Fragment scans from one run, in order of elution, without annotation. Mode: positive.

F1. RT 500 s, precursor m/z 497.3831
Mz: [97.069, 97.100, 119.049, 119.087, 135.122, 158.112, 184.128, 212.201, 213.116, 215.123, 224.200, 236.186, 238.133, 239.116, 242.177, 242.217, 251.197, 260.204, 260.229, 264.223, 279.202, 323.300, 324.295, 380.318, 479.363, 480.352, 494.357, 497.382]
abundance: [16, 14, 16, 23, 20, 22, 20, 21, 24, 100, 77, 19, 15, 14, 29, 27, 21, 30, 15, 14, 16, 87, 23, 14, 65, 16, 15, 19]

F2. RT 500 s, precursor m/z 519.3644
Mz: [143.106, 154.127, 173.143, 175.130, 190.110, 191.093, 203.130, 213.111, 213.151, 223.181, 226.213, 240.188, 265.158, 267.162, 282.213, 295.214, 295.258, 307.135, 325.284, 337.184, 357.222, 362.238, 379.243, 388.086, 457.333, 516.427, 517.302, 517.386]
abundance: [21, 31, 21, 24, 18, 18, 30, 24, 18, 34, 21, 26, 21, 41, 22, 21, 24, 20, 21, 25, 29, 33, 28, 21, 19, 47, 20, 100]

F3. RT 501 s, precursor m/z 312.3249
Mz: [111.084, 120.086, 123.095, 127.050, 149.026, 149.062, 161.100, 161.124, 176.088, 191.160, 195.106, 207.137, 241.217, 256.264, 264.159, 267.198, 271.167, 274.195, 275.205, 278.218, 293.204, 310.174, 310.207, 310.291, 310.312, 312.322]
abundance: [7, 9, 2, 7, 3, 7, 7, 6, 8, 9, 8, 11, 4, 12, 6, 6, 5, 11, 6, 9, 24, 11, 5, 7, 6, 100]

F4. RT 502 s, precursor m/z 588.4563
Mz: [119.075, 161.135, 173.097, 183.135, 193.092, 202.125, 207.177, 217.197, 227.164, 232.900, 233.079, 235.131, 239.167, 253.114, 277.181, 277.209, 279.224, 288.188, 295.229, 306.151, 306.205, 307.198, 307.246, 308.221, 311.239, 335.237, 383.325, 586.423]
abundance: [8, 7, 7, 9, 7, 7, 8, 10, 9, 8, 13, 17, 7, 9, 16, 18, 8, 19, 15, 17, 100, 27, 9, 11, 7, 16, 7, 7]

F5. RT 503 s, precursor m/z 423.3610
Mz: [99.080, 109.102, 123.077, 137.099, 153.135, 155.825, 180.982, 181.997, 187.150, 201.160, 203.179, 205.195, 207.200, 219.172, 220.181, 231.216, 259.202, 269.204, 271.192, 271.245, 280.251, 289.217, 326.060, 327.265, 339.255, 362.241, 369.240, 421.214]
abundance: [43, 78, 34, 32, 32, 32, 100, 32, 37, 35, 32, 48, 33, 55, 57, 34, 37, 29, 32, 29, 29, 36, 31, 35, 62, 45, 42, 32]

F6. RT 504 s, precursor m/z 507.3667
Mz: [95.069, 143.104, 152.105, 167.148, 177.125, 179.180, 191.063, 195.122, 199.144, 205.165, 227.132, 227.161, 236.195, 247.202, 248.234, 249.157, 251.141, 277.233, 305.241, 309.199, 336.250, 337.237, 352.278, 355.332, 358.172, 505.333, 505.397, 507.366]
abundance: [7, 4, 4, 4, 5, 5, 8, 4, 4, 4, 8, 4, 4, 4, 5, 6, 4, 4, 5, 4, 7, 9, 5, 5, 4, 8, 12, 100]

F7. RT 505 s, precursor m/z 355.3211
Mz: [91.058, 95.084, 96.089, 109.098, 111.099, 137.101, 141.091, 143.100, 149.138, 152.117, 153.121, 165.135, 183.159, 186.096, 187.143, 194.155, 199.089, 211.169, 241.235, 245.198, 245.228, 263.237, 277.199, 282.213, 282.241, 285.157, 299.257, 353.334]
abundance: [38, 31, 38, 69, 49, 38, 50, 29, 37, 31, 30, 28, 48, 38, 53, 41, 35, 67, 46, 43, 60, 100, 36, 29, 46, 29, 39, 27]

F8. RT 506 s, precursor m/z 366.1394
Mz: [139.105, 158.886, 173.137, 205.092, 221.157, 243.108, 255.203, 273.171, 279.190, 287.117, 287.268, 307.254, 347.323, 349.233, 349.280, 364.214, 364.299, 366.142]
abundance: [9, 7, 7, 6, 8, 4, 10, 5, 9, 5, 8, 6, 5, 6, 5, 5, 15, 100]

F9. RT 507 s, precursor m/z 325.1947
Mz: [95.067, 109.096, 119.087, 121.100, 123.065, 135.115, 167.116, 193.188, 228.078, 235.194, 256.263, 261.180, 268.122, 269.850, 278.220, 282.136, 323.266, 323.296, 323.672, 325.197]
abundance: [22, 11, 12, 13, 12, 16, 9, 11, 14, 12, 9, 13, 15, 4, 10, 8, 37, 58, 5, 100]

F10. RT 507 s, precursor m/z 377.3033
Mz: [89.062, 149.058, 167.137, 261.138, 289.243, 375.211, 375.281]
abundance: [66, 51, 56, 30, 55, 100, 49]

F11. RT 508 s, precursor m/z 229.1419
Mz: [75.084, 97.103, 149.070, 152.110, 155.096, 171.103, 173.112, 173.138, 189.117, 210.162, 229.144]
abundance: [8, 15, 17, 18, 16, 11, 20, 10, 18, 6, 100]

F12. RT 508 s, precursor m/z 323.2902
Mz: [109.105, 121.071, 123.049, 129.092, 137.136, 207.140, 213.115, 226.200, 277.203, 306.220, 321.225, 323.294]
abundance: [27, 17, 16, 19, 13, 7, 20, 10, 5, 17, 10, 100]

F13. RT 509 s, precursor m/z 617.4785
Mz: [117.068, 127.115, 184.110, 189.116, 195.098, 195.140, 211.098, 223.103, 236.205, 264.165, 277.206, 284.152, 307.229, 312.322, 316.207, 317.212, 319.177, 335.225, 336.236, 337.240, 411.331, 465.311, 597.491, 614.430, 615.354, 615.459, 615.614, 617.469]
abundance: [6, 6, 6, 8, 9, 6, 7, 5, 6, 6, 6, 7, 7, 6, 7, 5, 6, 27, 5, 6, 5, 6, 7, 8, 7, 30, 6, 100]

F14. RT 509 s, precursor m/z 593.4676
Mz: [99.081, 107.043, 125.093, 135.084, 171.105, 177.133, 179.143, 189.112, 193.108, 195.113, 213.120, 227.189, 275.194, 277.217, 278.222, 279.232, 280.241, 283.251, 291.190, 293.179, 295.231, 296.226, 297.245, 311.216, 323.278, 577.483, 591.395, 591.536]
abundance: [44, 29, 26, 29, 40, 66, 38, 62, 27, 32, 31, 37, 27, 60, 26, 77, 41, 26, 47, 32, 100, 59, 26, 57, 27, 53, 42, 30]

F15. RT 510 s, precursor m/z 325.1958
Mz: [250.123, 252.200, 256.266, 261.229, 291.196, 307.260, 309.203, 323.191, 323.245, 323.294, 325.197]
abundance: [14, 10, 17, 20, 10, 14, 33, 36, 17, 53, 100]

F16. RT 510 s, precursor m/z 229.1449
Mz: [124.076, 155.109, 182.159, 185.148, 200.196, 211.168, 213.116, 229.146]
abundance: [30, 21, 25, 18, 30, 25, 24, 100]

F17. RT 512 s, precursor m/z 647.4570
Mz: [109.105, 123.127, 193.080, 222.107, 227.103, 237.151, 241.191, 249.085, 249.109, 250.118, 251.214, 257.191, 261.105, 261.222, 297.228, 332.150, 337.107, 394.288, 439.361, 453.238, 505.348, 521.387, 614.424, 615.733, 632.450, 645.425, 645.494, 647.452]
abundance: [19, 18, 15, 14, 16, 14, 14, 16, 42, 15, 14, 14, 17, 26, 17, 18, 29, 21, 14, 16, 45, 17, 15, 16, 18, 51, 42, 100]

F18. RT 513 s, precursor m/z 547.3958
Mz: [95.084, 161.136, 174.138, 179.076, 181.133, 184.132, 193.123, 206.159, 210.089, 216.181, 224.136, 229.158, 239.158, 241.196, 253.173, 265.222, 277.219, 283.240, 293.196, 295.224, 309.205, 337.107, 348.249, 377.240, 432.286, 544.395, 545.413, 547.398]
abundance: [15, 19, 13, 16, 14, 15, 15, 14, 14, 13, 14, 13, 22, 32, 17, 24, 48, 34, 43, 23, 14, 14, 12, 12, 14, 17, 17, 100]

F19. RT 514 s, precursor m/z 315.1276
Mz: [142.094, 147.042, 149.060, 150.065, 173.108, 232.145, 259.193, 269.288, 277.212, 295.227, 296.285, 298.075, 313.147, 313.247, 313.286]
abundance: [22, 21, 100, 25, 18, 20, 17, 13, 18, 23, 17, 27, 18, 25, 19]

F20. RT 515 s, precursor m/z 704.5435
Mz: [166.122, 205.116, 209.116, 234.129, 251.123, 263.161, 264.161, 266.211, 277.178, 279.235, 292.230, 295.232, 310.214, 310.249, 338.225, 339.228, 351.205, 365.141, 375.286, 392.318, 408.312, 409.313, 410.317, 426.324, 701.441, 701.488, 702.496, 704.542]
abundance: [14, 16, 17, 21, 20, 54, 19, 33, 31, 15, 33, 13, 21, 19, 40, 21, 25, 18, 21, 17, 31, 30, 28, 15, 19, 16, 22, 100]

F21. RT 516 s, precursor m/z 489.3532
Mz: [81.071, 137.087, 178.117, 193.117, 198.111, 210.152, 226.140, 233.191, 243.184, 249.204, 250.216, 261.120, 263.170, 263.236, 265.252, 269.238, 297.273, 343.262, 357.281, 373.243, 374.263, 375.210, 392.280, 441.275, 453.383, 470.323, 487.336, 489.355]
abundance: [9, 9, 7, 8, 7, 10, 18, 10, 12, 7, 13, 6, 7, 7, 15, 7, 7, 6, 9, 7, 7, 13, 8, 7, 7, 6, 21, 100]

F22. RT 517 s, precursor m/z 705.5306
Mz: [99.082, 166.110, 189.117, 209.115, 238.209, 263.159, 266.211, 277.172, 277.218, 279.185, 279.226, 281.132, 292.231, 295.233, 309.222, 310.237, 339.243, 351.207, 355.236, 365.140, 375.276, 392.309, 408.315, 409.322, 410.329, 411.336, 703.532, 705.539]
abundance: [23, 17, 21, 19, 28, 35, 66, 19, 26, 16, 25, 28, 21, 24, 27, 27, 25, 27, 15, 43, 23, 25, 16, 28, 26, 15, 29, 100]

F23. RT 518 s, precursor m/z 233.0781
Mz: [233.009, 233.044, 233.075, 233.265]
abundance: [9, 23, 100, 6]

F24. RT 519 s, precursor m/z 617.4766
Mz: [111.118, 179.109, 195.096, 235.128, 239.019, 242.078, 250.182, 277.206, 279.208, 316.167, 316.200, 318.166, 321.191, 323.286, 332.221, 333.211, 333.253, 335.206, 336.220, 336.317, 363.333, 488.355, 580.514, 614.417, 615.354, 615.456, 615.516, 617.474]
abundance: [7, 8, 14, 7, 8, 8, 8, 12, 9, 8, 9, 8, 9, 11, 10, 26, 9, 18, 11, 10, 8, 9, 8, 11, 15, 86, 13, 100]

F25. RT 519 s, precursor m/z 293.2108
Mz: [95.087, 99.079, 109.104, 125.092, 143.104, 149.126, 151.111, 161.093, 161.129, 171.094, 179.123, 185.117, 189.091, 189.166, 197.068, 215.143, 221.151, 223.140, 234.242, 245.179, 273.144, 275.210, 277.020, 277.130, 277.192, 277.214, 291.106, 291.194]
abundance: [31, 33, 26, 22, 37, 23, 100, 27, 47, 28, 27, 20, 27, 32, 26, 36, 39, 30, 25, 22, 31, 28, 22, 28, 43, 53, 38, 39]

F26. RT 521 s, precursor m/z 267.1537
Mz: [96.044, 97.096, 125.096, 183.001, 223.140, 249.147, 251.202, 262.002, 265.151]
abundance: [52, 69, 29, 60, 95, 71, 66, 32, 100]

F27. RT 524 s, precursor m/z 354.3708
Mz: [89.058, 123.123, 135.117, 181.077, 183.137, 222.024, 223.147, 227.130, 245.233, 247.199, 252.220, 277.218, 278.207, 279.240, 284.263, 284.292, 286.292, 298.231, 309.714, 316.242, 335.243, 337.190, 352.348, 354.369]
abundance: [7, 5, 4, 4, 4, 4, 3, 4, 3, 3, 4, 5, 3, 4, 3, 6, 3, 4, 4, 2, 5, 6, 5, 100]

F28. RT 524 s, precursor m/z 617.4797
Mz: [91.060, 144.081, 207.119, 227.120, 239.162, 247.138, 252.200, 261.241, 277.143, 277.220, 295.239, 305.182, 316.170, 319.219, 321.281, 322.289, 323.299, 326.270, 334.216, 335.205, 335.255, 337.242, 361.271, 599.452, 614.459, 615.454, 615.488, 617.473]
abundance: [7, 6, 9, 6, 6, 6, 6, 6, 7, 16, 10, 11, 7, 7, 6, 7, 12, 7, 11, 13, 20, 7, 6, 7, 7, 33, 25, 100]

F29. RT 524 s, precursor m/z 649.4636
Mz: [93.073, 167.046, 169.096, 177.084, 195.100, 242.167, 262.184, 291.192, 295.214, 312.217, 321.288, 325.274, 337.082, 337.110, 338.109, 339.123, 349.180, 350.225, 351.227, 433.267, 433.324, 434.320, 459.283, 459.342, 631.466, 647.479, 647.539, 649.468]
abundance: [12, 11, 12, 38, 28, 12, 12, 15, 16, 11, 13, 15, 29, 39, 30, 12, 12, 20, 23, 14, 41, 30, 15, 60, 12, 33, 15, 100]

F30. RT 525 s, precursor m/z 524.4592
Mz: [88.104, 97.095, 101.062, 113.095, 122.103, 128.108, 154.109, 155.105, 171.098, 182.198, 187.129, 188.105, 211.192, 213.142, 223.175, 224.203, 225.205, 242.207, 243.159, 243.211, 260.221, 262.194, 279.235, 281.242, 506.441, 507.462, 507.480, 524.462]
abundance: [18, 10, 9, 10, 9, 16, 18, 14, 10, 10, 23, 11, 11, 14, 10, 100, 14, 81, 9, 19, 39, 10, 18, 14, 12, 12, 12, 69]

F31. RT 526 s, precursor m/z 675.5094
Mz: [79.055, 101.096, 141.001, 147.120, 168.125, 169.090, 227.204, 277.172, 323.222, 335.211, 336.223, 336.248, 365.090, 365.144, 375.282, 377.263, 378.256, 382.314, 392.279, 393.245, 394.323, 407.364, 420.295, 584.225, 672.514, 673.432, 673.501, 675.514]
abundance: [10, 9, 9, 8, 11, 10, 12, 13, 15, 8, 8, 9, 8, 33, 11, 10, 10, 8, 12, 12, 8, 11, 9, 10, 12, 19, 39, 100]

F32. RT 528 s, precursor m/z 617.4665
Mz: [93.069, 119.090, 122.106, 149.137, 173.117, 195.093, 235.131, 299.251, 303.191, 309.275, 321.292, 323.289, 324.295, 332.178, 333.194, 334.201, 335.226, 336.217, 336.249, 337.208, 376.926, 423.116, 462.220, 527.362, 528.339, 614.445, 615.462, 617.474]
abundance: [6, 10, 6, 5, 5, 15, 12, 7, 6, 6, 6, 12, 8, 8, 12, 7, 42, 7, 6, 6, 6, 7, 7, 6, 6, 6, 30, 100]

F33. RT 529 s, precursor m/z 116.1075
Mz: [97.314, 116.106]
abundance: [10, 100]

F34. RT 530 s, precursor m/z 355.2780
Mz: [114.123, 163.153, 181.153, 216.179, 222.040, 261.213, 265.230, 277.219, 279.245, 300.264, 353.170, 353.229, 355.281]
abundance: [13, 9, 12, 14, 7, 8, 4, 10, 14, 10, 4, 8, 100]

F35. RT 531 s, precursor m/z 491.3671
Mz: [109.099, 123.088, 135.117, 153.046, 177.141, 182.158, 193.115, 200.074, 208.185, 213.139, 223.134, 229.159, 253.216, 263.251, 277.187, 279.224, 306.255, 321.260, 321.299, 336.302, 340.277, 345.273, 359.293, 373.215, 375.291, 488.338, 489.306, 491.373]
abundance: [7, 7, 8, 5, 8, 5, 8, 6, 7, 8, 6, 7, 8, 9, 6, 5, 5, 8, 6, 6, 6, 8, 6, 6, 10, 6, 7, 100]

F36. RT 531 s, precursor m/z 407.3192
Mz: [135.096, 169.102, 189.149, 211.132, 236.211, 237.182, 245.204, 297.282, 308.223, 309.208, 337.090, 389.279, 391.357, 404.777, 405.332]
abundance: [100, 58, 78, 49, 38, 72, 48, 46, 48, 68, 96, 72, 25, 19, 74]

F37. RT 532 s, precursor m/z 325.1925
Mz: [97.071, 107.084, 142.026, 165.094, 180.115, 207.122, 263.239, 265.216, 268.139, 279.921, 283.273, 307.189, 309.254, 323.183, 323.295, 325.194]
abundance: [4, 6, 2, 5, 5, 5, 3, 6, 4, 4, 8, 4, 2, 9, 11, 100]

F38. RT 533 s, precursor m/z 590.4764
Mz: [99.079, 101.056, 163.111, 180.129, 192.135, 208.111, 208.135, 210.148, 220.135, 290.151, 290.191, 290.213, 291.200, 293.213, 297.268, 308.221, 309.234, 311.239, 317.219, 324.297, 326.166, 390.361, 555.383, 573.452, 575.475, 587.425, 587.500, 590.483]
abundance: [7, 4, 4, 7, 41, 6, 5, 20, 4, 6, 18, 14, 7, 12, 6, 25, 6, 5, 4, 6, 5, 4, 4, 5, 5, 6, 7, 100]

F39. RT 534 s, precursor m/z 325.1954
Mz: [93.068, 125.094, 129.062, 186.102, 199.111, 215.178, 217.157, 242.976, 251.239, 256.241, 262.181, 265.153, 267.146, 269.130, 277.174, 285.897, 288.146, 293.221, 305.182, 309.230, 323.118, 323.164, 323.273, 323.297, 325.193]
abundance: [11, 10, 9, 10, 7, 11, 12, 7, 12, 7, 10, 8, 8, 9, 10, 13, 7, 11, 8, 3, 6, 4, 18, 10, 100]

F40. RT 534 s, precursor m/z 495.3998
Mz: [109.099, 135.073, 155.103, 193.166, 194.108, 197.121, 199.171, 207.139, 213.149, 214.099, 214.146, 239.138, 239.166, 247.237, 248.256, 277.229, 311.234, 314.283, 321.257, 321.279, 323.213, 323.296, 323.816, 324.293, 355.799, 389.321, 480.455, 493.351]
abundance: [9, 10, 7, 9, 9, 8, 7, 8, 100, 8, 20, 8, 21, 12, 7, 10, 9, 9, 12, 13, 11, 82, 7, 14, 7, 13, 7, 7]

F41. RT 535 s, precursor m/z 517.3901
Mz: [81.071, 123.083, 139.114, 195.108, 196.132, 204.173, 223.047, 235.139, 236.139, 236.207, 237.141, 238.156, 238.181, 239.080, 240.196, 260.155, 269.212, 322.260, 323.253, 324.257, 327.209, 341.313, 343.201, 417.238, 497.319, 515.251, 515.407, 517.387]
abundance: [4, 3, 3, 2, 3, 3, 2, 3, 2, 2, 3, 4, 6, 2, 2, 2, 2, 3, 3, 3, 2, 2, 2, 3, 2, 2, 5, 100]

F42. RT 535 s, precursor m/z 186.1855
Mz: [93.073, 168.107, 186.183]
abundance: [11, 9, 100]

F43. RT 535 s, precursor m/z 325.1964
Mz: [97.107, 137.136, 166.101, 306.183, 309.182, 323.151, 323.240, 323.271, 323.297, 325.197]
abundance: [19, 14, 14, 21, 14, 7, 16, 10, 24, 100]

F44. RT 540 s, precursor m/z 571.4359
Mz: [127.112, 163.115, 232.128, 247.205, 261.151, 270.183, 270.200, 279.232, 287.116, 289.192, 290.210, 291.211, 297.277, 298.206, 298.234, 305.239, 307.190, 317.203, 325.303, 330.264, 337.101, 363.225, 365.128, 365.158, 458.356, 505.329, 569.478, 571.431]
abundance: [4, 3, 3, 3, 3, 3, 3, 8, 5, 3, 7, 5, 3, 4, 4, 3, 3, 16, 3, 4, 4, 4, 5, 5, 3, 4, 6, 100]

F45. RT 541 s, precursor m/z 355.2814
Mz: [93.074, 111.060, 137.093, 179.142, 189.117, 213.148, 222.057, 279.234, 335.257, 336.215, 337.268, 353.304, 355.279]
abundance: [9, 13, 10, 7, 9, 7, 5, 9, 12, 6, 8, 7, 100]

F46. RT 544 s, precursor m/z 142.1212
Mz: [142.088, 142.125]
abundance: [13, 100]

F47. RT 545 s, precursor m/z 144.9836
Mz: [121.966, 144.986]
abundance: [57, 100]

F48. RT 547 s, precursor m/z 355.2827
Mz: [85.100, 89.066, 125.105, 167.121, 175.087, 209.160, 276.086, 277.211, 279.165, 279.228, 280.242, 296.264, 299.262, 337.267, 338.339, 353.233]
abundance: [65, 68, 100, 15, 55, 47, 53, 58, 39, 91, 45, 63, 34, 55, 42, 76]

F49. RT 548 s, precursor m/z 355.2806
Mz: [141.130, 145.108, 152.100, 163.150, 167.118, 183.101, 222.037, 245.220, 253.134, 279.213, 319.113, 319.197, 320.252, 336.266, 352.734, 353.225, 355.279]
abundance: [9, 10, 10, 7, 10, 10, 14, 11, 7, 10, 7, 10, 11, 8, 7, 11, 100]

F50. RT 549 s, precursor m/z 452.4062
Mz: [96.090, 109.084, 109.101, 126.072, 164.799, 172.988, 173.115, 194.223, 204.168, 233.074, 238.247, 240.203, 253.132, 265.245, 277.110, 278.260, 284.191, 300.026, 322.161, 352.328, 360.322, 378.345, 420.301, 434.311, 434.396, 437.296, 452.412]
abundance: [7, 12, 11, 11, 3, 7, 17, 5, 6, 7, 5, 6, 3, 6, 5, 9, 4, 2, 5, 6, 7, 8, 4, 5, 4, 5, 100]

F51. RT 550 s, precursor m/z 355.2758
Mz: [202.119, 222.036, 238.146, 247.260, 257.220, 257.252, 263.082, 314.132, 318.302, 338.272, 353.293, 355.278]
abundance: [5, 13, 18, 17, 8, 10, 9, 3, 15, 15, 8, 100]

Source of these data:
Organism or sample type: Homo sapiens
Acquired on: maXis
Preparation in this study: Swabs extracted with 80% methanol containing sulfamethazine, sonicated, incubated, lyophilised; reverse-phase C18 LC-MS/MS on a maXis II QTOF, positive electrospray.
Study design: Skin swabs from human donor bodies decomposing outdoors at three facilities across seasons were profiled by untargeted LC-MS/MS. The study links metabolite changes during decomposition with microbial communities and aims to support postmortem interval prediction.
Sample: extract: 80% methanol; material: skin swab; method: reverse phase C18, positive ESI, maXis II; clinical group: deceased; treatment: decomposition of donor body outdoors
Data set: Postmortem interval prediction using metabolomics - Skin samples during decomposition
